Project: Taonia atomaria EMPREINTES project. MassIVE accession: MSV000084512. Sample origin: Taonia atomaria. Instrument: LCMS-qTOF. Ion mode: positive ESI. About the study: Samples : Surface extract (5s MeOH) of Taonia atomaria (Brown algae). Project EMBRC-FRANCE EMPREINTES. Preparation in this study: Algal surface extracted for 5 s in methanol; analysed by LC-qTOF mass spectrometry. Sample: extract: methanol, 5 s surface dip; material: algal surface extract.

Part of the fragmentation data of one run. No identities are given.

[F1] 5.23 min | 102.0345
>50% | 60.0473 59.0519 100.0765
10-50% | 58.0673 56.9678 45.0375
<10% | 61.0523 73.0668 80.0365 89.0418

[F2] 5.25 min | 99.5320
>50% | 60.0468 56.9673 97.0079 59.0521
10-50% | 58.0317 88.0240
<10% | 55.0560 80.9753 70.0676 57.0474

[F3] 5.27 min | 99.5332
>50% | 60.0471 56.9675 59.0513
10-50% | 97.0080 58.0312
<10% | 92.9864 74.9772 55.0578 80.9747

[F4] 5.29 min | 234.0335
>50% | 176.0124 212.9628 125.0021 194.9643 106.9922 158.0017 168.9740 184.9681
10-50% | 209.0032 167.9751

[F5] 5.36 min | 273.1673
>50% | 273.1659
10-50% | 229.0271 234.9504 252.9613 211.0167
<10% | 271.1512 105.0339 193.0061 226.9647 198.9299

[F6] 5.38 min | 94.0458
>50% | 56.9674 53.0417
10-50% | 67.0562 80.0358 77.0395
<10% | 89.0404

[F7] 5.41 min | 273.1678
>50% | 273.1662
10-50% | 229.0274 234.9502 271.1508
<10% | 252.9608 211.0159 193.0062 216.9396 226.9639 105.0334

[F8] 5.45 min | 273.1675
>50% | 273.1665
10-50% | 229.0281 234.9506
<10% | 211.0166 252.9612 271.1503 105.0339 226.9642 193.0069 216.9406

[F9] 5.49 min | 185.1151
>50% | 84.9606 138.9908
10-50% | 120.9801 162.0065 97.9695
<10% | 154.0741 131.9743 125.9862 102.9707 174.9838

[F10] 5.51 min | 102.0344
>50% | 60.0467
10-50% | 100.0752 59.0513 88.0244
<10% | 57.0728 74.0978 80.0359 61.0305 55.0579 95.0193

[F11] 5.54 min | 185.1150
>50% | 84.9607 138.9904
10-50% | 162.0060 120.9803 157.0007 174.9836 97.9693
<10% | 131.9738 102.9705 125.9856

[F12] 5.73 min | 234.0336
>50% | 212.9624 194.9648 125.0020 229.0278 176.0125 184.9680 158.0020 106.9919 168.9739 209.0045

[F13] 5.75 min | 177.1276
>50% | 97.0083 106.9921
10-50% | 125.0024 116.9761 78.9984
<10% | 148.0178 63.0044 59.0518 130.0074 152.9967

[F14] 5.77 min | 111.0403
>50% | 56.9678 96.0103
10-50% | 87.0056 97.0289 88.0247 105.0153 67.0561 70.0422
<10% | 108.9585 81.0705

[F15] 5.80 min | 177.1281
>50% | 97.0083 106.9922
10-50% | 125.0022 116.9761 78.9983
<10% | 59.0517 148.0174 63.0045 130.0072 72.9879

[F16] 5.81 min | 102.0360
>50% | 60.0472
10-50% | 59.0519 100.0761 58.0679 97.0080
<10% | 58.0321 55.0573 56.9673 46.0688 61.0416

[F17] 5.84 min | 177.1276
>50% | 97.0083 106.9921
10-50% | 125.0022 116.9761 78.9983 59.0518
<10% | 148.0177 63.0043 130.0074 56.9675

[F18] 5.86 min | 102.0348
>50% | 60.0467
10-50% | 59.0519 100.0755
<10% | 57.0723 55.0574 97.0082 61.0414 95.0194 84.0816 83.0870

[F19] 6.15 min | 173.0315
>50% | 97.0083 122.0191 150.0134
10-50% | 132.0031 99.0040 88.0146 106.9923 125.0023 78.9984 104.0091

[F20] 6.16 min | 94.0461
>50% | 56.9675 53.0420
10-50% | 80.0367 81.0350 67.0558 77.0407 51.0263 78.0346
<10% | 92.0404

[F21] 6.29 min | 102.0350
>50% | 60.0469
10-50% | 59.0519 97.0092 100.0762
<10% | 61.0315 80.0357 60.0833 55.0568 88.0244 84.9607

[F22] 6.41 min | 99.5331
>50% | 60.0467 56.9675
10-50% | 59.0519
<10% | 97.0079 80.9747 58.0314 83.0862 69.0363

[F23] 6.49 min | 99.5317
>50% | 60.0471
10-50% | 56.9677 59.0518
<10% | 58.0681 74.9772 61.0427 97.0074 55.0580 80.9758 95.0194

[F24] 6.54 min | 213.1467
>50% | 84.9608 150.0132 138.9909
10-50% | 132.0032 162.0064 167.0820 122.0190 120.9805 102.9708 158.0768

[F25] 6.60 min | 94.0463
>50% | 53.0417 56.9676
10-50% | 67.0566 77.0400 80.0353 81.0347
<10% | 83.0406

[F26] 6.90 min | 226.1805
>50% | 184.9683
10-50% | 181.9499 174.9837 166.9577 84.9606 163.9393 202.9791 156.9733 146.9606 180.0171

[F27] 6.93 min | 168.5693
>50% | 97.0082 148.0175
10-50% | 130.0074 84.9607 78.9981 120.0231 138.9906 88.9822 146.9598 125.0017

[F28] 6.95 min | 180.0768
>50% | 56.9676
10-50% | 97.9916 134.0123
<10% | 116.0016 122.0187 74.9770 150.0128 148.9604 59.0514 140.9505

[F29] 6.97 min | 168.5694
>50% | 97.0082 148.0178
10-50% | 130.0076 78.9982 120.0234 88.9822 84.9610 138.9906 125.0027 86.0190

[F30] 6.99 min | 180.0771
>50% | 56.9676
10-50% | 97.9919 134.0119
<10% | 130.9813 116.0016 74.9767 140.9507 97.0087 59.0516 150.0128

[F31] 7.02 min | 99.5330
>50% | 60.0469
10-50% | 56.9672 59.0520
<10% | 58.0681 88.0249 74.9768 97.0070 53.0422

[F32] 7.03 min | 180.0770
>50% | 56.9676
10-50% | 97.9919 134.0121
<10% | 116.0023 59.0520 150.0132 130.9809 122.0196 98.9847 148.9609

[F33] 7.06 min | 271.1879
>50% | 271.1875 240.2309
<10% | 241.2354 254.2468 226.9644 212.9630 208.9533 190.9429 148.0183 230.9918

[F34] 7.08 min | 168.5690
>50% | 97.0082 148.0173
10-50% | 130.0071 78.9982 120.0233 84.9605 88.9823 138.9904 128.9498 111.9949

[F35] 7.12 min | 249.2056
>50% | 184.9682 59.0518
10-50% | 186.9640 174.9837 57.0725 84.9607 166.9577 204.9742 229.0274 202.9778

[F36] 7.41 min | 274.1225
>50% | 251.1059
10-50% | 234.9507 233.0948 215.0842 252.9610 57.0728 248.1229 252.1094 229.0273
<10% | 211.0161

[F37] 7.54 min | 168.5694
>50% | 97.0082 148.0175
10-50% | 130.0073 78.9981 120.0229 84.9606 88.9823 138.9900
<10% | 125.0020 86.0192

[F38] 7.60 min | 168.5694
>50% | 97.0081 148.0175
10-50% | 130.0073 78.9982 120.0232 88.9824 138.9901 84.9607 125.0019
<10% | 146.9603

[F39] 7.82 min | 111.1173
>50% | 55.0572 69.0718
10-50% | 71.0622 67.0557 57.0731
<10% | 109.1028 96.0105 92.0488 84.0584 95.0464

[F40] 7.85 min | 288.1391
>50% | 265.1216
10-50% | 247.1113 262.1387 266.1258 229.0999
<10% | 69.0718 157.0599 57.0727 139.1106 81.0708

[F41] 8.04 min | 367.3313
>50% | 183.1844 349.3221 367.3336
10-50% | 98.9845 327.1212
<10% | 184.1881 166.9937 174.9904 57.0726 325.0886

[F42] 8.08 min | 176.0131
>50% | 97.0084 106.9923 125.0024
10-50% | 116.9763 78.9982 148.0179
<10% | 152.9971 122.0192 130.0076 143.0122

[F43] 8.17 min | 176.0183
>50% | 97.0082 106.9921 125.0022
10-50% | 116.9763 78.9985 148.0176
<10% | 143.0119 152.9963 130.0075 122.0193

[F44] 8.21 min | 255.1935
>50% | 84.9607 138.9906 162.0062
10-50% | 125.9862 184.9683 212.9630 143.9960 57.0729 120.9811
<10% | 95.0864

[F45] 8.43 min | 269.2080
>50% | 98.9846
10-50% | 184.9679 116.9943 91.0550 225.9944 166.9582
<10% | 57.0728 202.9784 207.9837 81.0712

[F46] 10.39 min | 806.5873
>50% | 184.0719
10-50% | 313.2748 522.3839 804.5998 406.3336 504.3752 502.3590 89.0608
<10% | 427.2509 144.1014

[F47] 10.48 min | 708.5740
>50% | 706.5781
10-50% | 173.1317 255.2098
<10% | 357.2441 446.3498 257.2241 271.2057 406.3309 253.1956 480.3738

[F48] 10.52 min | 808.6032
>50% | 806.6148
10-50% | 184.0720
<10% | 504.3730 522.3860 406.3311 502.3594 313.2740 311.2595 523.3931 437.1978

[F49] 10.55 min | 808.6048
>50% | 806.6140
10-50% | 184.0723 504.3737 522.3826
<10% | 311.2585 471.3132 703.5486 313.2758 285.2419 406.3337

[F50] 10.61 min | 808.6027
>50% | 806.6171 184.0721
10-50% | 504.3734 471.3120 522.3855 703.5403 144.1014 406.3305 313.2721 311.2575

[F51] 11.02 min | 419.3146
>50% | 149.0224 71.0872
10-50% | 57.0726 85.1023
<10% | 167.0329 150.0264 378.3350

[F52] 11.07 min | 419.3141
>50% | 149.0225 71.0873
10-50% | 57.0729 85.1022
<10% | 167.0331 150.0255 378.3351

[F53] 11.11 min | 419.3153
>50% | 149.0222
10-50% | 71.0873 57.0726 85.1021
<10% | 167.0324 150.0258 378.3372 153.0531

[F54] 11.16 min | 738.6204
>50% | 736.6270
10-50% | 413.2698 597.4974 338.3437
<10% | 74.0978 173.1306 313.2734 441.3010 184.0739 257.2254

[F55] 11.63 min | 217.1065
>50% | 217.1033 215.1239
<10% | 69.0717 55.0574 95.0856

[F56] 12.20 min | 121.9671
>50% | 62.9317 121.9661
10-50% | 106.0652 98.9513

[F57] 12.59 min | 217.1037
>50% | 217.1030 215.1239

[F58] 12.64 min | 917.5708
>50% | 639.2932
10-50% | 640.2973 579.2678 885.5771 607.2640 621.2820 552.2765 638.2847
<10% | 259.1199 521.2596

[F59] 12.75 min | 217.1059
>50% | 217.1034 215.1244

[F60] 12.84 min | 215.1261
>50% | 215.1236
<10% | 213.1077 74.0616 172.1668 57.0728 46.0694 90.0635 85.1027 100.1136 105.0692

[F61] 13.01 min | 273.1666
>50% | 273.1661
10-50% | 180.0796 271.1506 167.0708
<10% | 106.0660 195.0912 247.1223 107.0733 57.0725 95.0864

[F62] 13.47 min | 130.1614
>50% | 57.0729 130.1584
10-50% | 74.0982 60.0464
<10% | 69.0715 72.0825 62.9317 128.1428 58.0758 128.1069

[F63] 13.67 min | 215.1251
>50% | 215.1242
<10% | 213.1084 172.1685 57.0729 46.0688 70.0669 81.0714 72.0826 88.0776 97.0776

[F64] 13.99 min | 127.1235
>50% | 72.0825
10-50% | 55.0572 127.1227 57.0727 69.0720 60.0473
<10% | 82.0667 99.0927 46.0692 54.0363

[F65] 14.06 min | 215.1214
>50% | 215.1242
<10% | 58.0682 213.1078 83.0503 172.1679 74.0615 55.0577 173.1722 159.0946 140.1064

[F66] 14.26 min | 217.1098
>50% | 215.1238
<10% | 215.2547

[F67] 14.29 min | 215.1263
>50% | 215.1243
<10% | 213.1098 58.0679 83.0509 46.0689 172.1694 70.0667 98.0969 123.0827

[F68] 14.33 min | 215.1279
>50% | 215.1246
<10% | 58.0676 213.1084 172.1687 83.0499 46.0697 74.0625 199.1343 71.0882 92.0591

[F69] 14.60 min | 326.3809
>50% | 326.3785
10-50% | 186.2206
<10% | 57.0727 184.2048 187.2238 71.0874 98.9852

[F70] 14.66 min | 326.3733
>50% | 186.2204
10-50% | 184.2051 57.0727 187.2228
<10% | 71.0874 98.9849 59.0518

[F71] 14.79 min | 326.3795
>50% | 326.3783
10-50% | 186.2205
<10% | 184.2045 57.0728 59.0519 98.9848

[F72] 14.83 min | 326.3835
>50% | 186.2206
10-50% | 184.2050 187.2235 57.0727 59.0517
<10% | 98.9847 71.0872

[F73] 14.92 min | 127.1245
>50% | 72.0825 55.0572
10-50% | 57.0728 127.1226 60.0473 69.0719 54.0369
<10% | 82.0665 86.0974 46.0683

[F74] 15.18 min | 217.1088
>50% | 215.1242

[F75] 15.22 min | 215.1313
>50% | 58.0677 213.1084 72.0826
10-50% | 56.0527 172.1669 83.0506 123.1163 173.1721 70.0671 90.0647

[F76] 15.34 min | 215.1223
>50% | 215.1241
<10% | 58.0675 172.1691 213.1076 46.0691 123.1167 70.0670 74.0618 80.9480 83.0505

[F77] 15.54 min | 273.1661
>50% | 273.1667
10-50% | 180.0796
<10% | 271.1511 167.0717 106.0657 195.0911

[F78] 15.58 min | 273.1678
>50% | 273.1667
<10% | 271.1513 180.0796 167.0713 106.0651 58.0681 247.1187 72.0828

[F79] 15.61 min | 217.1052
>50% | 217.1034
10-50% | 215.1242
<10% | 80.9489 90.9772 135.0026 122.0608 58.0682 99.0444

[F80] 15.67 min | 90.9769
>50% | 55.0571 73.0664
<10% | 72.0826 45.0382 65.0402 80.0360 71.0310 53.0423

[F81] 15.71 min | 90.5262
>50% | 55.0571 73.0665
<10% | 71.9524 45.0375 70.0668

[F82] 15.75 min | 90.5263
>50% | 55.0570 73.0665
<10% | 72.0825 71.9526 45.0376 56.9680

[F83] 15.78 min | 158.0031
>50% | 97.0084
10-50% | 125.0025 58.0680 106.9923 56.9675 116.9763 78.9985
<10% | 131.9739 63.0044 57.0727

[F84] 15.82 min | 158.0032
>50% | 97.0084
10-50% | 125.0023 58.0678 106.9923 56.9676 116.9761 78.9983
<10% | 72.9879 120.0237 63.0045

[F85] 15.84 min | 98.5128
>50% | 60.0472 97.0083
10-50% | 56.9676 59.0520 55.0573
<10% | 78.9991 71.0618 82.0658 80.0507

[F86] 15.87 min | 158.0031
>50% | 97.0083
10-50% | 125.0024 58.0679 56.9676 106.9921 116.9763
<10% | 78.9983 57.0729 131.9736 120.0233

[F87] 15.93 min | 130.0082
>50% | 87.0052 113.9637 96.0104
10-50% | 78.0004 122.9636 72.9387 90.9486
<10% | 97.0091 68.9956 99.0141

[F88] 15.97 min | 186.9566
>50% | 84.9607 138.9907 166.0282
10-50% | 148.0175 130.0075 120.9810 162.0065 97.0084 102.9707
<10% | 143.9958

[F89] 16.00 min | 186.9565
>50% | 84.9607 138.9901 166.0274
10-50% | 148.0175 130.0075 120.9804 162.0060 121.9656 125.9859 102.9704

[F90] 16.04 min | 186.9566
>50% | 84.9608 138.9909
10-50% | 166.0280 148.0175 162.0066 120.9810 102.9709 130.0073
<10% | 121.9656 125.9859
